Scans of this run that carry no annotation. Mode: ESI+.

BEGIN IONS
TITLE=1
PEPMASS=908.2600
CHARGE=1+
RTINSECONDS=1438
355.0701 999
221.0844 908
341.0178 768
149.0449 731
281.0513 619
359.0286 550
357.0676 514
225.0430 506
356.0706 450
299.0618 438
343.0160 391
342.0184 375
285.0097 346
361.0262 330
239.0952 287
360.0294 269
429.0887 264
431.0865 232
END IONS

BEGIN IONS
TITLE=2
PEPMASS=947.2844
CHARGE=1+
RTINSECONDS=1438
184.0736 999
933.7433 408
940.7896 290
646.7318 286
544.3015 282
581.0839 276
396.4292 271
234.2800 268
222.1342 261
272.8156 247
END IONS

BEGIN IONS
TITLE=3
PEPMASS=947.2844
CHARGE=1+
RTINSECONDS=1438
929.7287 999
887.5247 581
928.6807 545
911.6322 303
574.5240 236
548.4432 220
884.6170 190
852.1146 177
900.7603 176
930.6411 171
810.7421 164
888.6977 159
886.6077 153
862.8929 151
912.6923 138
889.5884 126
902.5392 116
910.7964 114
END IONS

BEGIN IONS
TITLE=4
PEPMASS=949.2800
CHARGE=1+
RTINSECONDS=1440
931.4940 999
809.4708 658
932.5040 548
823.5981 322
797.8223 272
570.2490 267
889.6616 260
846.5311 256
886.5125 232
869.7588 214
459.4623 191
692.3318 188
298.1380 186
677.3225 176
864.7543 165
874.1244 131
880.4386 121
661.3665 98
END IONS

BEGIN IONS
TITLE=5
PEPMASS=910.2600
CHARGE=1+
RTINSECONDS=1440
431.0394 999
430.0533 519
357.0296 454
432.0585 432
429.0714 426
433.0342 383
356.0577 246
342.9759 239
355.0211 239
340.9898 173
359.0317 171
342.0640 132
358.0317 124
344.0013 95
283.0035 90
268.9945 86
281.9900 77
281.0276 77
END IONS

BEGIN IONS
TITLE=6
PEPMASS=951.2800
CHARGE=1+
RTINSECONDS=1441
892.5900 999
548.5383 694
890.6431 390
933.6856 352
941.1870 274
910.6382 246
768.4565 235
932.7032 227
549.7236 226
489.2924 218
589.5814 210
915.7126 203
891.7751 200
912.5854 199
911.7012 197
922.5306 172
640.8115 169
635.5499 153
END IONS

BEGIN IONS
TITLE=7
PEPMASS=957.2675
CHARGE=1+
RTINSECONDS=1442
264.2683 999
252.2685 130
282.2790 123
265.2718 97
632.6323 55
616.6376 54
614.6245 33
END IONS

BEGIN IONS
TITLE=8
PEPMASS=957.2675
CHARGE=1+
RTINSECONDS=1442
614.5165 999
632.5332 936
264.1608 786
615.5158 393
633.5271 310
616.5424 192
265.1628 121
938.6572 117
617.6552 110
602.5919 84
939.7206 82
794.5518 63
574.4381 62
368.2940 55
896.8120 53
911.6876 49
575.3295 45
910.6168 44
END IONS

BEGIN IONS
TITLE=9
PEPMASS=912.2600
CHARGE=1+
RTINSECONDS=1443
357.0671 999
149.0445 870
343.0140 837
361.0265 724
359.0641 714
151.0414 558
221.0842 535
223.0803 485
358.0672 479
344.0164 476
356.0680 455
283.0466 442
225.0441 436
345.0124 428
897.1796 411
896.2099 391
362.0219 381
301.0598 368
END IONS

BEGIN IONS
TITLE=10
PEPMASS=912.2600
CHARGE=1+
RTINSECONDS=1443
431.0085 999
432.0010 861
432.9821 858
356.9958 576
357.9894 363
430.0061 340
342.9201 308
433.9947 303
358.9918 275
355.9939 244
355.0117 234
429.0117 209
435.0052 177
344.9457 158
894.7317 149
343.9345 149
341.9496 143
282.9603 125
END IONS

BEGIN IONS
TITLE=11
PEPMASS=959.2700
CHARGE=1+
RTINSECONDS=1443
941.6831 999
940.5985 792
616.5439 712
900.5976 589
874.5955 532
634.5550 452
264.2709 438
633.5490 421
615.5683 364
899.4591 363
265.2364 262
876.6293 242
922.9365 234
877.5248 232
823.6167 231
901.5264 221
912.7675 214
898.4293 209
END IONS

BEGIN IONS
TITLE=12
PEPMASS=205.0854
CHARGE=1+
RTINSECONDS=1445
205.0863 999
163.9686 242
104.0703 93
105.0734 72
189.7781 55
97.8806 52
END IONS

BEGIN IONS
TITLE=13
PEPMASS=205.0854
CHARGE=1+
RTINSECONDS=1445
148.9204 999
163.8986 380
104.0965 138
176.9959 83
187.0321 45
146.9877 44
105.1021 27
161.1169 22
END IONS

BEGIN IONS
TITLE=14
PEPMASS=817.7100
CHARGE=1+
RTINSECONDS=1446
183.9812 999
799.6062 413
184.9838 226
693.5359 170
185.9497 106
757.5967 85
671.6120 81
798.6375 44
800.4797 42
801.5920 38
END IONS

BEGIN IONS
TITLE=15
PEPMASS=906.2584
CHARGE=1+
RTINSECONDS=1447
355.0699 999
341.0175 793
221.0842 672
359.0284 657
149.0448 464
281.0511 463
299.0617 385
225.0429 358
429.0884 300
285.0099 289
415.0370 209
239.0951 197
400.9857 188
207.0325 137
266.9985 132
147.0658 128
344.9747 88
184.0734 83
END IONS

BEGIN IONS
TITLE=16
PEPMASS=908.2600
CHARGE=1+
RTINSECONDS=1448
221.0844 999
355.0700 882
341.0175 878
149.0448 705
281.0512 679
359.0288 550
225.0429 504
357.0676 465
299.0615 464
356.0707 399
343.0161 375
285.0093 333
342.0178 295
431.0868 268
361.0256 266
360.0291 254
222.0852 228
282.0518 226
END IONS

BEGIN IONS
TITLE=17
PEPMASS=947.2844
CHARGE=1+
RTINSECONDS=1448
929.6669 999
928.6335 985
887.5114 653
930.5751 456
886.6386 361
865.7211 338
889.7653 335
926.7967 284
864.4436 243
313.0744 239
861.0265 221
907.7697 211
556.3199 203
862.8158 202
778.6403 180
912.5253 164
553.5188 152
914.8052 147
END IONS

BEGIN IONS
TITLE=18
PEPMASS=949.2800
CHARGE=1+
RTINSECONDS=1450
931.7670 999
864.7560 573
930.8307 430
837.6273 428
913.7007 277
910.7888 263
542.5438 251
835.2136 219
889.7150 202
441.1177 199
891.6768 196
932.7877 166
656.8182 163
816.8934 155
888.7017 147
866.5700 143
912.6810 140
815.4537 140
END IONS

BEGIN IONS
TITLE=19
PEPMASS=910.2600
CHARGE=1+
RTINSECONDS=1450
431.1097 999
432.0296 596
429.0210 491
433.0743 460
357.0633 410
342.9637 351
891.6027 339
430.0919 289
356.1405 280
358.0890 271
881.6067 247
893.6264 208
849.7110 206
342.0374 205
355.0281 201
892.6877 195
850.5833 162
340.7397 155
END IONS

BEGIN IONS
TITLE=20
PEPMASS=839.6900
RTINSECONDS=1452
780.6146 999
656.6225 681
839.6894 266
655.6194 232
779.6119 211
654.6160 65
146.9818 64
END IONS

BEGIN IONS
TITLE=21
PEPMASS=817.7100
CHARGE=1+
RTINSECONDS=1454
184.0282 999
799.6107 305
185.0336 271
186.0448 82
798.3175 23
END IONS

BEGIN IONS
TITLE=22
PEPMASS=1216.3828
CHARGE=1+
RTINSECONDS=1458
1187.3104 999
1199.1997 779
1112.9871 684
1157.5594 616
492.1848 525
932.4888 459
1084.5078 408
1170.4747 377
1009.7327 304
1081.2352 296
1128.7605 235
1177.8145 234
456.4260 232
822.0407 212
1200.0597 210
633.4594 189
756.5483 188
1097.7297 183
END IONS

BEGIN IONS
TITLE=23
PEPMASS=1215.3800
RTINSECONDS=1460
756.8959 999
881.7193 735
1079.5642 593
369.1956 590
1174.9713 566
1196.7773 534
1180.7792 465
982.1553 450
823.2919 429
685.7064 289
1115.3003 279
916.3829 250
1055.8032 230
581.0542 223
1198.0593 216
837.7715 188
1138.4723 182
969.6365 136
END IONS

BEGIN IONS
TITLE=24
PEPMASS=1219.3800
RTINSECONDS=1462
1201.0331 999
997.2388 785
979.0434 453
1156.9706 417
1159.3984 374
1083.1073 357
892.5511 312
939.4785 311
983.2331 305
1029.5306 271
1165.9094 250
1217.6328 250
1090.3695 218
986.5204 209
1189.9053 196
856.9230 196
915.7676 180
1024.2238 170
END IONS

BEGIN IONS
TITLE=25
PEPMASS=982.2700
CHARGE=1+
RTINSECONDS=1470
429.1013 999
281.0123 822
431.1287 747
505.0866 589
430.0696 583
503.0648 563
504.0591 484
355.0068 447
341.0095 392
283.0099 380
282.0317 344
357.0381 292
356.0590 277
342.0334 244
343.0516 236
299.0007 185
415.0243 132
266.9729 113
END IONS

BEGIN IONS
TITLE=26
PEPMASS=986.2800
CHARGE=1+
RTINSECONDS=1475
431.0277 999
282.9900 818
433.0372 780
507.0229 725
432.0543 660
505.0519 606
281.0295 594
357.0559 553
506.0499 495
281.9959 452
342.9613 423
430.0353 406
358.0010 405
507.9948 333
434.0298 332
284.0312 325
284.9971 321
429.0286 313
END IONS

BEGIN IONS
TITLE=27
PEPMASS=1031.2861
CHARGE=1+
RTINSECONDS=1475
1013.8699 999
970.6469 565
1012.7172 457
1000.9141 330
837.6589 305
940.6499 222
428.2844 219
839.8412 188
1025.3845 173
917.4684 168
711.6331 168
976.7217 160
895.5830 144
932.8474 136
971.9903 130
1003.7317 129
444.4119 123
898.7492 122
END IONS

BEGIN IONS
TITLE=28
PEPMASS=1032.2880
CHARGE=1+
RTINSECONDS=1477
999.8140 999
983.9935 522
972.6780 389
984.8629 283
1000.9420 231
1014.9163 211
1015.8677 179
997.8300 172
715.7802 164
1002.6828 139
961.9274 108
987.5668 105
563.5075 103
990.7128 102
470.2109 89
471.4359 82
450.4263 79
650.6010 79
END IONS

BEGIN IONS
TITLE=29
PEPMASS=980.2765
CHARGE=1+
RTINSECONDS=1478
341.0174 999
281.0510 992
221.0843 985
355.0697 922
299.0613 832
149.0447 794
359.0283 733
225.0427 576
415.0366 539
285.0099 330
239.0948 311
429.0883 298
147.0656 213
207.0323 181
400.9846 175
266.9983 166
344.9767 164
326.9654 130
END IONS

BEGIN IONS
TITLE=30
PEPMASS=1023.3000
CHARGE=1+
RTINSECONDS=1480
995.0032 999
867.8984 818
1005.8523 779
965.7878 775
528.2512 709
962.8455 705
462.3178 685
840.4409 537
903.7626 507
784.7622 491
702.8076 464
1004.8345 441
935.8058 433
830.0520 400
961.6221 373
902.2635 259
970.6688 257
928.7779 241
END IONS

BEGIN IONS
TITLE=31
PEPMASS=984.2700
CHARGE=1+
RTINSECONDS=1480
149.0450 999
281.0509 903
221.0842 836
357.0686 721
225.0428 698
355.0705 514
222.0859 489
361.0282 447
283.0477 439
359.0291 405
341.0187 362
282.0504 350
300.0591 341
299.0599 340
417.0316 337
343.0153 335
356.0697 334
342.0187 310
END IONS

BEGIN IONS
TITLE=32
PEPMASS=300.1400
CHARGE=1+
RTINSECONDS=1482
283.0069 999
208.2326 248
240.0157 237
245.2670 138
272.9119 135
185.0880 97
182.1668 83
197.1804 79
258.1850 76
234.2649 71
224.1208 55
241.1872 44
195.1894 43
156.0314 43
163.1591 42
243.2619 41
130.9100 41
214.0518 39
END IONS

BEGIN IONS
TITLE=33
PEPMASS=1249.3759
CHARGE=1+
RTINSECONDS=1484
237.0791 999
238.0798 191
223.0640 109
225.0426 34
1185.4496 30
692.0616 30
451.8370 29
376.3203 29
576.2261 28
220.9677 28
219.9925 28
408.4381 27
1213.7529 27
446.1989 26
1024.1793 26
394.0518 25
500.1299 24
END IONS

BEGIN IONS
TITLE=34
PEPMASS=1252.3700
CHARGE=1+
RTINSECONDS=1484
237.0794 999
239.0759 310
238.0794 290
223.0646 61
418.8373 60
237.9546 56
1156.8569 55
762.1841 53
433.8653 52
198.2519 51
663.2426 48
160.1538 48
264.2499 46
1030.1686 46
1024.5446 46
1233.8186 45
127.8522 45
141.9554 43
END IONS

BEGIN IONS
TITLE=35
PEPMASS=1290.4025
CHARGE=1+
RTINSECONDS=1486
1274.0372 999
1231.9983 509
1016.8639 297
1237.8302 289
1255.7754 226
693.5574 212
884.0393 174
1245.6486 160
1105.6627 123
1177.7874 120
943.9047 118
995.8969 108
1206.0426 101
928.5699 99
1177.1178 95
919.5997 91
1235.6545 89
1101.9498 50
END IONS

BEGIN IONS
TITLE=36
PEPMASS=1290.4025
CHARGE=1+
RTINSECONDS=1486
1237.9567 999
1201.5298 826
1272.8239 780
1239.8281 702
1271.5762 610
1120.8920 522
998.0538 411
1154.6630 391
1240.8954 338
1071.0619 296
1184.2188 282
1233.3976 276
1245.7224 233
1174.6338 205
1229.9176 157
515.9373 146
1205.6738 139
956.4644 139
END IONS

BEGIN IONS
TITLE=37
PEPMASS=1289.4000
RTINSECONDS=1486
379.0919 999
889.4889 973
1184.9451 801
1271.8527 691
1270.9254 578
619.0986 549
1009.6195 541
1238.1244 468
545.1273 465
1203.9141 447
1069.7786 425
1191.0697 376
1229.2427 373
1067.2079 336
1230.4427 334
1253.9647 333
1000.9437 331
522.3380 327
END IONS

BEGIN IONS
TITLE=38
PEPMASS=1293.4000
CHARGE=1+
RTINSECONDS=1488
1274.9542 999
1275.9390 826
1233.8280 651
1149.8057 480
1257.4937 382
935.7854 368
789.4780 302
1041.8040 286
311.0615 278
945.7403 271
902.0347 254
1059.7339 245
675.5172 243
892.7695 238
1238.9650 220
1235.8706 215
1089.6992 210
982.2062 188
END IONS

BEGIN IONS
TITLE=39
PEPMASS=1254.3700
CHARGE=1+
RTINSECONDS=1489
1205.2039 999
1204.3439 187
983.0251 45
1203.2035 36
908.3295 28
981.4845 26
1205.9546 26
1235.8633 26
907.1148 25
756.1378 22
END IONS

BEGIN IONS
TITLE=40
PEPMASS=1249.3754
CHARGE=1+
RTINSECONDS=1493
1201.2957 999
1200.6528 322
979.1907 80
1231.9115 67
978.3272 45
1199.6217 31
1186.8500 27
756.2191 27
977.0014 23
END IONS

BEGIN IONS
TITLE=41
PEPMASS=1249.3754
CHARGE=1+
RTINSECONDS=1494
1200.2843 999
1199.6326 373
978.1420 97
977.2155 45
903.4083 37
606.9963 37
1231.9857 28
904.2229 27
1231.0234 26
1201.1772 25
END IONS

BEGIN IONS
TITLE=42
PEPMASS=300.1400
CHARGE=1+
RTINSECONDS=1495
283.2003 999
282.2853 473
265.2551 320
212.2666 278
98.0697 179
111.1389 171
222.1441 165
240.0635 157
114.0881 154
201.8195 134
119.1139 120
168.1413 117
172.1014 107
125.0094 60
280.9638 51
258.9200 34
199.0030 32
270.1091 31
END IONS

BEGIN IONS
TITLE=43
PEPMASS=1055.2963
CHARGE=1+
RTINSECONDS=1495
221.0845 999
149.0449 870
355.0701 853
281.0514 797
299.0619 679
225.0431 632
341.0178 560
359.0289 401
285.0096 394
356.0703 389
357.0674 324
239.0953 293
415.0371 267
282.0520 242
300.0620 212
147.0658 208
266.9994 193
222.0851 190
END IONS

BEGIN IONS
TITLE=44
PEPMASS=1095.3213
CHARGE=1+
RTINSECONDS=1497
1077.8625 999
1078.7966 517
1035.8623 225
982.8344 220
1034.6606 158
1011.3576 156
1008.0854 144
1076.8134 126
924.1106 125
981.8109 118
1021.8876 114
1037.9194 107
1024.8567 101
1039.0514 94
1051.1669 88
909.7990 84
867.8193 81
992.8005 81
END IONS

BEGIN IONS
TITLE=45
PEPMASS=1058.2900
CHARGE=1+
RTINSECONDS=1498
149.0448 999
221.0842 870
281.0511 727
357.0675 629
283.0482 598
355.0697 587
225.0430 539
356.0700 526
299.0617 501
282.0511 396
359.0284 384
343.0171 361
341.0174 343
301.0594 335
361.0250 325
223.0802 305
222.0852 302
342.0180 300
END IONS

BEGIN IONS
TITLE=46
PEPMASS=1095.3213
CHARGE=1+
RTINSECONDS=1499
1077.7590 999
727.4305 665
1036.9220 540
1057.5498 475
1034.0967 416
1010.6887 377
1048.9700 313
1062.1051 283
1051.1067 269
1035.6121 227
465.5422 214
451.3613 206
1076.9379 190
1038.0831 183
1075.8683 182
1034.8636 155
750.3793 151
963.5956 142
END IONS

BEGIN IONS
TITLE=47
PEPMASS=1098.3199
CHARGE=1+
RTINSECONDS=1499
1062.7834 999
1037.8722 985
1080.2836 924
1024.0380 881
592.4379 874
1080.9098 739
894.7418 618
1026.6421 602
985.0994 537
1074.5671 503
1070.4899 406
1008.7385 365
867.8064 363
1035.9037 356
800.7632 331
1044.9456 327
1040.7205 322
995.0314 292
END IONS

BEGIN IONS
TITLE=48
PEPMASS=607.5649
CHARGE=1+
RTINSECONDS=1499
267.1865 999
607.5596 799
249.2503 219
551.2499 205
137.0099 122
151.0533 100
165.2046 81
325.3115 59
193.1475 46
495.3431 38
179.0262 33
589.5782 32
153.0821 31
285.3553 31
341.3569 31
340.2909 21
125.0339 20
END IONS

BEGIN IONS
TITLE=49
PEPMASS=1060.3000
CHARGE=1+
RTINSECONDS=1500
1060.3107 999
357.0091 625
357.9908 375
356.0156 298
354.9940 292
282.9485 288
358.9875 258
431.0223 254
432.0256 226
505.0633 206
281.0038 200
507.1109 188
432.9927 150
506.0641 146
281.9884 144
342.9463 139
430.0617 126
285.0515 124
END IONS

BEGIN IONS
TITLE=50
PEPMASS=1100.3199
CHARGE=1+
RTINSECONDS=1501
1082.2463 999
1021.9706 381
695.5368 334
1074.8605 317
1039.8296 282
908.6870 269
669.6011 241
867.8704 217
1083.8202 216
1082.9395 201
1009.7745 190
1069.8826 169
501.5883 166
1076.8984 165
685.4925 159
810.5167 154
896.2957 147
725.2287 146
END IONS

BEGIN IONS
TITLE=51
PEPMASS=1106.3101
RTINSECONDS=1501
761.5703 999
1075.9552 675
1088.2938 657
1089.0728 636
465.4775 616
970.5327 613
951.8199 550
1074.6578 537
1087.5360 492
405.3594 433
1044.9347 386
524.6903 378
1032.9995 377
1069.9735 363
760.4608 359
992.3035 344
703.1388 342
1056.9691 299
END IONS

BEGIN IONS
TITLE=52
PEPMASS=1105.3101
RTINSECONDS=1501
760.5540 999
1087.6078 466
1074.7959 436
759.7192 435
761.5531 362
465.4772 332
1086.8652 307
1075.8411 288
1045.4048 250
1069.6583 192
1059.5559 138
808.9326 136
1076.8800 122
977.1970 115
1056.0273 114
1020.5766 111
1047.7321 110
1065.3762 110
END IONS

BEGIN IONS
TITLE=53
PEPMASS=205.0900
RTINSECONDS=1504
149.0307 999
105.0257 191
187.0882 154
104.1144 126
135.0477 92
133.0096 30
END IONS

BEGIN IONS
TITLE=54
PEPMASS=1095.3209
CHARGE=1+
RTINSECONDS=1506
1078.9652 999
1037.8129 954
1079.8230 756
529.3819 433
1054.3542 317
1046.8221 300
816.4028 282
1053.0623 279
1025.0039 274
1023.0372 265
1052.0182 251
1058.9700 217
818.3979 204
948.9641 197
1074.8036 195
843.2994 194
926.1298 192
827.8426 188
END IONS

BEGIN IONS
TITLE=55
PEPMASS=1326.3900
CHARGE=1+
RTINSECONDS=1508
1277.2133 999
1276.4883 358
1055.2686 82
1275.3649 71
1054.4226 38
1053.1791 26
981.0792 25
979.2324 23
980.2198 23
833.2983 21
END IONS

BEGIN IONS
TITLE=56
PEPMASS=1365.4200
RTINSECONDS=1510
1348.1385 999
1347.4036 689
1305.8495 686
1157.8031 562
1346.7777 515
956.8152 494
933.0311 378
1246.8457 365
853.6613 325
1299.3090 320
1268.5565 245
430.3189 203
1138.0334 203
1195.4719 136
1304.8021 110
1035.9785 57
END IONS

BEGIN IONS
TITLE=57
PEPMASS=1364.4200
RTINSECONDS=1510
1346.1343 999
812.6056 475
1347.0270 418
879.8770 370
1271.7247 359
711.2811 323
813.6735 321
1330.2839 316
1231.7061 300
1308.3424 295
1052.9429 266
1233.2482 226
1328.7861 215
1233.9506 214
1307.0557 214
1042.0073 189
758.1300 178
1205.4558 177
END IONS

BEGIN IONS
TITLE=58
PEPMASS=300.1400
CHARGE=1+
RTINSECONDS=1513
282.2408 999
283.2253 460
245.1482 247
223.2180 186
86.0214 182
185.0892 176
240.0128 122
170.1266 112
157.1445 108
161.1214 97
194.1049 80
175.1805 79
195.1019 78
241.2182 68
167.9864 61
198.1897 51
216.0042 51
209.1749 47
END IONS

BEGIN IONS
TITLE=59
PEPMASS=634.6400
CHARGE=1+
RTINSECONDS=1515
265.2721 999
264.2690 713
266.2811 296
616.6384 233
283.2826 222
282.2794 170
368.3891 120
253.2724 118
252.2689 97
284.2866 67
634.6450 55
254.2759 36
369.3930 32
END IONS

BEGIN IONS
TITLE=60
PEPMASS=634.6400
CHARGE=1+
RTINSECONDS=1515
616.5892 999
265.2376 460
264.2453 366
615.7502 256
266.2245 246
604.6033 143
283.2359 49
603.6332 47
368.3701 44
282.2208 42
369.3681 39
284.2693 36
617.2234 34
614.7598 25
END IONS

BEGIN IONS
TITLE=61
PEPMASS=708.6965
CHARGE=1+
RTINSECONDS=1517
650.6635 999
690.6918 948
632.7285 885
691.6959 751
673.6176 441
411.3670 272
689.7195 155
672.6412 150
663.5428 150
648.1996 149
409.4287 114
662.2848 111
375.4374 93
651.6984 90
645.8192 84
596.7123 82
652.4766 81
341.3184 80
END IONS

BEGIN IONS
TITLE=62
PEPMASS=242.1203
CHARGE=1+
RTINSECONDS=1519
181.9937 999
224.0936 333
183.0318 112
225.1595 83
223.1075 63
200.0857 61
181.1936 46
179.1679 40
196.1195 40
184.0120 31
111.0704 29
207.2543 25
109.0751 24
END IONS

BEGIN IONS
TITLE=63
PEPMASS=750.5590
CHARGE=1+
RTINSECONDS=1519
264.2685 999
433.3542 336
432.3512 198
282.2787 158
265.2718 92
252.2682 56
434.3566 55
451.3633 50
632.6370 40
361.2730 37
450.3615 30
614.6285 28
493.3805 25
95.0854 23
END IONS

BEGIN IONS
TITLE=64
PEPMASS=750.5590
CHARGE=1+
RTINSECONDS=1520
632.5838 999
732.5299 723
433.3361 536
614.6078 348
390.2712 331
432.3427 301
264.2325 283
731.7213 216
671.6482 202
715.6580 181
733.5800 164
633.6808 155
634.6629 108
690.4902 105
434.4207 95
663.4645 83
361.2519 78
364.3363 71
END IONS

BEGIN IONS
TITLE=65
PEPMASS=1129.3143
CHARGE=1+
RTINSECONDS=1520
221.0842 999
149.0448 890
281.0511 881
355.0699 747
225.0428 688
341.0175 687
299.0615 614
359.0283 576
285.0098 415
239.0950 312
356.0699 311
342.0179 276
357.0680 259
207.0320 237
282.0517 229
415.0371 226
266.9994 222
360.0292 207
END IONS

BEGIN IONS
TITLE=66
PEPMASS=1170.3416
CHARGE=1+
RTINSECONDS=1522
1154.1985 999
911.6082 902
861.6648 816
957.6178 647
684.8610 455
1152.7476 410
1110.9401 394
811.7756 391
919.2171 336
1153.4469 325
837.6970 273
1070.9716 224
947.5211 218
1136.0778 207
421.3893 193
1119.6260 145
1096.8638 135
1001.0541 130
END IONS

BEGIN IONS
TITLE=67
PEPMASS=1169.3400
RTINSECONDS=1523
1152.0018 999
870.7702 764
819.6380 570
1108.9575 491
1151.2919 468
1038.0643 453
1078.6111 323
587.7038 277
835.8351 249
558.5754 237
1153.9443 202
1135.7662 167
310.3702 153
936.8866 147
1150.5819 124
1089.0525 86
1125.6013 86
1127.5839 73
END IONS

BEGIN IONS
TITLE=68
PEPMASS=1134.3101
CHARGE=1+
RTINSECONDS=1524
149.0449 999
221.0844 916
357.0676 797
225.0429 667
281.0510 576
343.0154 565
361.0271 546
301.0596 532
223.0809 524
283.0482 511
356.0699 480
358.0684 432
227.0394 420
355.0693 418
222.0847 404
282.0515 401
239.0946 388
299.0612 354
END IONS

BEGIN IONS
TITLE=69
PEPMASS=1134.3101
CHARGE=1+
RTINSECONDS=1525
431.0173 999
357.0144 955
432.0232 619
356.0146 551
354.9981 525
430.0312 511
358.0072 505
433.0190 497
358.9953 456
342.9695 393
429.0316 367
283.0009 304
340.9557 291
342.0825 238
268.9699 232
280.9727 225
505.0822 217
507.0415 216
END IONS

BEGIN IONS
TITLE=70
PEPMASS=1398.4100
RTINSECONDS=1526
1349.2548 999
1348.4999 342
1127.3491 115
1126.4110 75
1053.2838 33
END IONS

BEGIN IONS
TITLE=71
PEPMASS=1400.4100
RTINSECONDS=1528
1351.2877 999
1350.4988 352
1129.1844 75
1128.2736 46
1055.2484 24
1127.2218 24
1349.2609 23
END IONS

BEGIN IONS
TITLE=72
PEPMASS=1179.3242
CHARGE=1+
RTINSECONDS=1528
1162.2915 999
1119.8029 376
1041.4679 335
1120.9906 329
1163.0687 295
791.6432 294
1136.1992 236
874.5701 224
1131.2859 201
753.5516 190
1135.4231 173
1148.7604 167
1118.0514 155
334.2454 147
357.2554 146
845.7131 144
1021.9427 142
1012.6515 137
END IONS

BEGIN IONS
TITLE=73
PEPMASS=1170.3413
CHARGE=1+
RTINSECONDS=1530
1154.0551 999
1154.9703 734
1157.1420 478
1137.2565 452
809.9750 380
936.8932 325
912.0779 322
935.7567 232
919.7427 202
1077.3479 199
868.7095 195
886.1863 170
597.7455 164
855.4962 155
681.3721 145
1039.8451 142
538.5142 128
1112.5974 125
END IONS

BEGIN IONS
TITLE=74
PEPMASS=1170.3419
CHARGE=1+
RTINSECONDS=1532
1153.8625 999
1152.9418 708
1131.2428 188
1111.0087 144
597.5103 128
1120.6620 107
917.4475 97
1038.6365 88
1079.7267 85
1141.7228 81
981.4948 74
924.6697 66
1115.7466 58
1027.0409 56
1003.7430 53
1080.9562 52
859.3578 51
891.7980 43
END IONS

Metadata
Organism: Homo sapiens
Mass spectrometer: LTQ Velos ETD
Method: LC-MS/MS lipidomics positive mode
Material: blood plasma
Clinical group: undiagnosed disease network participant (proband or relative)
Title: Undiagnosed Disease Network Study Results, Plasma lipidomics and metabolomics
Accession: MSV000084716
